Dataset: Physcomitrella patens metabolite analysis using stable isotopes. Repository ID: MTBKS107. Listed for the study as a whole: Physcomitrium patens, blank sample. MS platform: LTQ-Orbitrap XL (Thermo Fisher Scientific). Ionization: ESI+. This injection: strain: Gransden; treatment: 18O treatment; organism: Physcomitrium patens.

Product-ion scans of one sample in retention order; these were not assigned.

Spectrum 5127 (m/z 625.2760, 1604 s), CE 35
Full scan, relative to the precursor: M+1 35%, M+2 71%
460.266: 4,
462.374: 5,
470.270: 8,
488.148: 4,
579.265: 8,
588.420: 4,
589.294: 11,
605.411: 11,
606.480: 37,
607.263: 100

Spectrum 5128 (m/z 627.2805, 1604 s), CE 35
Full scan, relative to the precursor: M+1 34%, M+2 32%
462.279: 6,
472.307: 8,
490.181: 4,
581.320: 8,
590.565: 3,
591.243: 9,
606.665: 4,
607.472: 11,
608.401: 23,
609.239: 100

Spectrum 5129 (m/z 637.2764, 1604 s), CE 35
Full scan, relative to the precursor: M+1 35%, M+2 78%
468.245: 2,
470.200: 5,
482.226: 3,
591.411: 3,
609.379: 4,
617.276: 12,
618.455: 15,
619.231: 100

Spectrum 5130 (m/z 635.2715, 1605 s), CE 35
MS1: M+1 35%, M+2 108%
468.176: 6,
480.239: 2,
498.168: 2,
589.413: 3,
607.242: 4,
617.166: 100

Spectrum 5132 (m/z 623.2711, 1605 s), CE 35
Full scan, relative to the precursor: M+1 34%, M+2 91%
460.212: 7,
468.154: 8,
469.265: 3,
486.195: 9,
577.258: 6,
578.285: 3,
587.146: 9,
588.310: 3,
605.219: 100,
606.196: 29

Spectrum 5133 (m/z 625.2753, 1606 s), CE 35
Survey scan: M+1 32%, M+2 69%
460.322: 3,
462.341: 5,
470.189: 9,
488.168: 4,
578.726: 3,
579.364: 6,
589.240: 10,
605.359: 8,
606.426: 30,
607.218: 100

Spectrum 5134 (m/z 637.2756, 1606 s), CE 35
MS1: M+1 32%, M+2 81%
468.233: 2,
470.199: 5,
482.281: 3,
591.386: 2,
609.273: 2,
617.276: 13,
618.412: 21,
619.261: 100

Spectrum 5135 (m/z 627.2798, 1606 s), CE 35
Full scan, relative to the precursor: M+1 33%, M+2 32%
444.371: 3,
462.174: 6,
472.181: 7,
490.185: 3,
581.214: 10,
591.187: 10,
606.581: 3,
607.453: 12,
608.401: 23,
609.245: 100

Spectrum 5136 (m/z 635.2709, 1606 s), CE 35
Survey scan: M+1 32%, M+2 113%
468.222: 6,
480.278: 2,
589.435: 2,
607.274: 2,
617.232: 100

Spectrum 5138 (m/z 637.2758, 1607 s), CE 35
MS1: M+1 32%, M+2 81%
468.249: 8,
469.248: 3,
470.230: 5,
591.251: 3,
607.265: 2,
609.249: 2,
617.242: 100,
618.250: 39,
619.241: 100,
620.296: 29

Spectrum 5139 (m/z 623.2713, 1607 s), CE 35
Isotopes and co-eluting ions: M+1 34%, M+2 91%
442.230: 3,
460.222: 7,
468.271: 9,
486.127: 5,
577.220: 7,
587.191: 10,
605.188: 100

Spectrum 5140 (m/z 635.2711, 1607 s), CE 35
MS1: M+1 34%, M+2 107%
468.286: 7,
480.343: 3,
589.376: 2,
607.379: 2,
617.233: 100

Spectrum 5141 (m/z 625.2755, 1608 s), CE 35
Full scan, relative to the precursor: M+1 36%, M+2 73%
460.250: 3,
462.282: 5,
470.215: 8,
488.178: 4,
579.312: 8,
588.438: 3,
589.211: 9,
605.451: 10,
606.396: 26,
607.243: 100

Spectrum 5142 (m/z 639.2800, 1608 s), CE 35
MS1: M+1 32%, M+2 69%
470.177: 5,
472.312: 3,
484.203: 3,
593.342: 3,
619.194: 22,
620.386: 16,
621.281: 100

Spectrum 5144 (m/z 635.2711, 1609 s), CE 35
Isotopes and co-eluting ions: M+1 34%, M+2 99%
468.191: 8,
469.329: 2,
480.312: 2,
589.386: 3,
615.289: 2,
617.261: 100,
618.282: 33

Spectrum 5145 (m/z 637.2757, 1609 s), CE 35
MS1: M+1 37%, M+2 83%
468.222: 3,
469.468: 2,
470.246: 5,
482.238: 2,
591.193: 2,
609.153: 3,
617.284: 12,
618.396: 19,
619.274: 100

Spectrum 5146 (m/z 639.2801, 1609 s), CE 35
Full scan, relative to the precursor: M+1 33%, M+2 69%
470.158: 6,
472.256: 4,
484.331: 3,
502.332: 2,
593.393: 2,
618.533: 5,
619.323: 19,
620.476: 36,
621.307: 100

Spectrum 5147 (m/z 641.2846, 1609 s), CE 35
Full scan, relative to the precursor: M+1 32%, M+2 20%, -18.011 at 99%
472.269: 8,
486.234: 3,
595.343: 3,
620.412: 4,
621.298: 29,
622.411: 18,
623.272: 100

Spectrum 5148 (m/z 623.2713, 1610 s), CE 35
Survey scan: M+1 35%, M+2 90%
442.272: 3,
460.234: 6,
468.163: 8,
486.256: 7,
577.228: 7,
587.188: 10,
605.184: 100

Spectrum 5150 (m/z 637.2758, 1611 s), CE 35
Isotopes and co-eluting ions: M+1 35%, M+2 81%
468.158: 7,
469.220: 2,
470.268: 5,
482.303: 2,
609.246: 2,
617.268: 100,
618.317: 41,
619.246: 88,
620.231: 27

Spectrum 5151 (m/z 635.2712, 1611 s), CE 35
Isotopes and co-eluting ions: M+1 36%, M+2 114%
468.329: 7,
480.213: 2,
617.184: 100

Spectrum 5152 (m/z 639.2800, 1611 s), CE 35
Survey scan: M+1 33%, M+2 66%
470.191: 4,
472.248: 3,
484.309: 2,
593.348: 2,
619.209: 19,
621.129: 100

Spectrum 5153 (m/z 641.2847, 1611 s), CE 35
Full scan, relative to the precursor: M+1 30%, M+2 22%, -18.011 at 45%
472.240: 6,
486.218: 2,
504.221: 2,
595.355: 2,
620.488: 7,
621.304: 28,
622.222: 21,
623.278: 100

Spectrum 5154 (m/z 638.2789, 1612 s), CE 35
470.266: 2,
471.264: 4,
592.325: 2,
610.294: 2,
617.385: 3,
618.287: 11,
619.378: 20,
620.270: 100

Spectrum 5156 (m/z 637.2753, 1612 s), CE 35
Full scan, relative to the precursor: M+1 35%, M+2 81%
398.239: 2,
468.189: 8,
470.260: 6,
482.204: 2,
500.269: 2,
591.331: 3,
617.195: 97,
618.285: 43,
619.286: 100,
620.223: 29

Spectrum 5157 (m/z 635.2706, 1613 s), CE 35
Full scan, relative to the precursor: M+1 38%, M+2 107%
468.209: 6,
480.226: 3,
589.377: 2,
617.245: 100

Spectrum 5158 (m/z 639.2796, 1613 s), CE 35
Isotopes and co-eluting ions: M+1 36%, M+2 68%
470.163: 5,
472.260: 4,
484.201: 3,
502.248: 2,
618.517: 2,
619.270: 19,
620.404: 15,
621.284: 100

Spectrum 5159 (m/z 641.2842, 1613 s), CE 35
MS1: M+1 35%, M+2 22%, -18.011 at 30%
472.211: 8,
486.217: 3,
595.308: 3,
620.343: 2,
621.261: 27,
623.154: 100

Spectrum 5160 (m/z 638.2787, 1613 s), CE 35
470.478: 3,
471.225: 4,
592.313: 2,
617.724: 5,
618.456: 9,
620.170: 100

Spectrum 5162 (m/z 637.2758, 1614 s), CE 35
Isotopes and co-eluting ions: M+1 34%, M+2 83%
468.210: 8,
469.214: 2,
470.181: 5,
480.231: 3,
482.220: 2,
617.204: 100,
618.357: 45,
619.313: 90,
620.309: 30

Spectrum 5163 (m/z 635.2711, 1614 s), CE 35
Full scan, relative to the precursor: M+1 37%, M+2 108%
468.190: 7,
480.221: 3,
589.249: 2,
617.198: 100

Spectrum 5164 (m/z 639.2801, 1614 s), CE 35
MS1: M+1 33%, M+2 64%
470.294: 4,
472.322: 3,
484.230: 2,
502.335: 2,
593.267: 2,
619.235: 20,
621.210: 100

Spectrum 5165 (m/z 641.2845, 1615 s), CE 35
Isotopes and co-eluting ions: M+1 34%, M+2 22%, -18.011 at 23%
472.260: 8,
486.295: 3,
504.279: 2,
595.341: 2,
621.202: 32,
622.651: 15,
623.277: 100

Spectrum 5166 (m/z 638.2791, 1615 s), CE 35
470.324: 4,
471.318: 4,
483.299: 2,
592.314: 3,
617.212: 3,
618.319: 14,
619.443: 44,
620.269: 100

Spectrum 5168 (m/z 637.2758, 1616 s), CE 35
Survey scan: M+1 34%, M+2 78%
468.179: 9,
469.174: 3,
470.216: 6,
480.259: 2,
482.290: 2,
591.373: 2,
617.196: 100,
618.390: 49,
619.295: 82,
620.217: 30

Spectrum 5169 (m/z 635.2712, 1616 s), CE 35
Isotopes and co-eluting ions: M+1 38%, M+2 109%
468.200: 7,
480.300: 2,
589.343: 2,
617.228: 100

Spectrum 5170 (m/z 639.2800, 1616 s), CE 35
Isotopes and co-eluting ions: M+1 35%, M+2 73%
470.310: 5,
472.292: 3,
484.256: 3,
593.350: 2,
618.423: 3,
619.328: 20,
620.357: 23,
621.256: 100

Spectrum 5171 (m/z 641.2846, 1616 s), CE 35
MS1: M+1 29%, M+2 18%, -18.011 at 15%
472.272: 7,
486.364: 3,
595.332: 3,
620.667: 9,
621.332: 24,
622.408: 23,
623.290: 100

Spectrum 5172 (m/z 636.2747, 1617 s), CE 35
468.187: 2,
469.159: 5,
608.353: 3,
618.241: 100

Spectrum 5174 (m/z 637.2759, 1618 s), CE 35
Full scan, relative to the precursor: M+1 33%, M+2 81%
468.175: 8,
469.367: 3,
470.295: 5,
480.217: 2,
482.271: 2,
607.290: 2,
617.314: 100,
618.412: 51,
619.250: 82,
620.250: 29

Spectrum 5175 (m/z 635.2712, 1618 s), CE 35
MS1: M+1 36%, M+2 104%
468.183: 6,
480.347: 3,
607.186: 2,
617.157: 100

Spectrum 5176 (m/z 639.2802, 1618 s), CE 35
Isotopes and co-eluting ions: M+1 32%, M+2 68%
470.201: 5,
472.195: 3,
593.243: 3,
619.168: 22,
620.371: 15,
621.278: 100

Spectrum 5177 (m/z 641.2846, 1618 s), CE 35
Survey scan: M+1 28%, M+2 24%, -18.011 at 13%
472.289: 8,
486.381: 3,
504.246: 2,
595.305: 3,
620.561: 6,
621.304: 30,
622.489: 26,
623.312: 100

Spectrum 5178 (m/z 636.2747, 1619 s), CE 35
468.199: 4,
469.200: 6,
481.206: 2,
590.151: 3,
608.265: 2,
617.410: 33,
618.302: 100

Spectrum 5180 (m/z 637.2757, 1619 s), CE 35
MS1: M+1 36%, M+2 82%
468.251: 9,
469.500: 3,
470.225: 5,
480.341: 2,
589.318: 2,
591.318: 2,
617.259: 100,
618.411: 51,
619.293: 84,
620.280: 27

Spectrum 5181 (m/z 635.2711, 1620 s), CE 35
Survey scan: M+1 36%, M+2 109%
468.197: 7,
480.315: 3,
498.226: 2,
607.204: 2,
617.238: 100

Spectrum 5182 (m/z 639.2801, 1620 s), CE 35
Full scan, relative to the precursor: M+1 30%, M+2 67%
470.258: 5,
472.217: 4,
484.346: 3,
502.064: 4,
618.410: 3,
619.306: 22,
620.411: 21,
621.253: 100

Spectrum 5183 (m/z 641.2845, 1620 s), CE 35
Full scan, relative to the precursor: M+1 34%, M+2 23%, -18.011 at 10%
472.256: 8,
486.346: 2,
504.245: 3,
595.315: 2,
620.594: 5,
621.282: 26,
623.168: 100

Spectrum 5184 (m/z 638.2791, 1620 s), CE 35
470.266: 3,
471.270: 4,
483.340: 2,
592.367: 2,
610.266: 2,
617.394: 4,
618.263: 12,
619.488: 25,
620.299: 100

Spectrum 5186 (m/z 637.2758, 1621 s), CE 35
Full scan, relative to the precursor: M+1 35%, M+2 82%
398.204: 3,
468.166: 10,
469.301: 3,
470.281: 5,
607.202: 3,
609.198: 3,
617.270: 100,
618.410: 48,
619.277: 80,
620.247: 28

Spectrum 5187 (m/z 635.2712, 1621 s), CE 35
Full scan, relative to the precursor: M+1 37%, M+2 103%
468.196: 7,
480.293: 3,
589.274: 2,
607.397: 2,
617.168: 100

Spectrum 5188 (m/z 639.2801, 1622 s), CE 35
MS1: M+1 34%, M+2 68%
470.224: 6,
472.200: 4,
484.231: 3,
502.331: 2,
593.221: 3,
611.272: 3,
618.408: 4,
619.281: 20,
620.334: 22,
621.275: 100

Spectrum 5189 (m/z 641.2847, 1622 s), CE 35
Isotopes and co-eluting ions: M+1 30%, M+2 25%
472.198: 7,
486.319: 3,
504.336: 2,
595.458: 2,
620.328: 3,
621.205: 28,
623.141: 100

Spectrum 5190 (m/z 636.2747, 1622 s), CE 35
468.164: 4,
469.298: 9,
481.200: 3,
499.267: 3,
590.211: 3,
608.339: 6,
616.250: 4,
617.721: 58,
618.352: 100

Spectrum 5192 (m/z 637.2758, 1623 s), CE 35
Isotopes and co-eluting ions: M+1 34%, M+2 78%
398.272: 2,
468.163: 9,
469.242: 3,
470.241: 6,
607.190: 3,
609.268: 3,
617.208: 100,
618.319: 47,
619.264: 89,
620.308: 25

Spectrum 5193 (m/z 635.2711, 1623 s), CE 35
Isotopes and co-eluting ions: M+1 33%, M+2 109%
468.163: 7,
480.272: 3,
498.246: 2,
589.363: 2,
607.261: 3,
617.211: 100

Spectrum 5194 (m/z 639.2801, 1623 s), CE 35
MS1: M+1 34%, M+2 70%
398.268: 2,
470.302: 6,
472.232: 4,
484.122: 3,
502.254: 3,
611.356: 4,
618.690: 6,
619.357: 20,
620.422: 15,
621.260: 100

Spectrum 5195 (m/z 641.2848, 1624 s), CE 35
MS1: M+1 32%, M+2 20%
472.204: 8,
486.306: 3,
504.268: 2,
595.321: 3,
613.251: 3,
620.422: 8,
621.238: 33,
622.442: 32,
623.309: 100

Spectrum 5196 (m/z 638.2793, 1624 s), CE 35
469.220: 2,
470.232: 3,
471.190: 5,
483.275: 2,
592.454: 3,
610.396: 3,
617.286: 2,
618.284: 17,
619.424: 17,
620.250: 100

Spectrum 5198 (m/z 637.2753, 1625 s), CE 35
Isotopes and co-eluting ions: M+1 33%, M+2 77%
398.250: 3,
468.186: 8,
469.445: 3,
470.271: 5,
607.222: 4,
609.282: 3,
617.202: 100,
618.233: 41,
619.247: 83,
620.297: 24
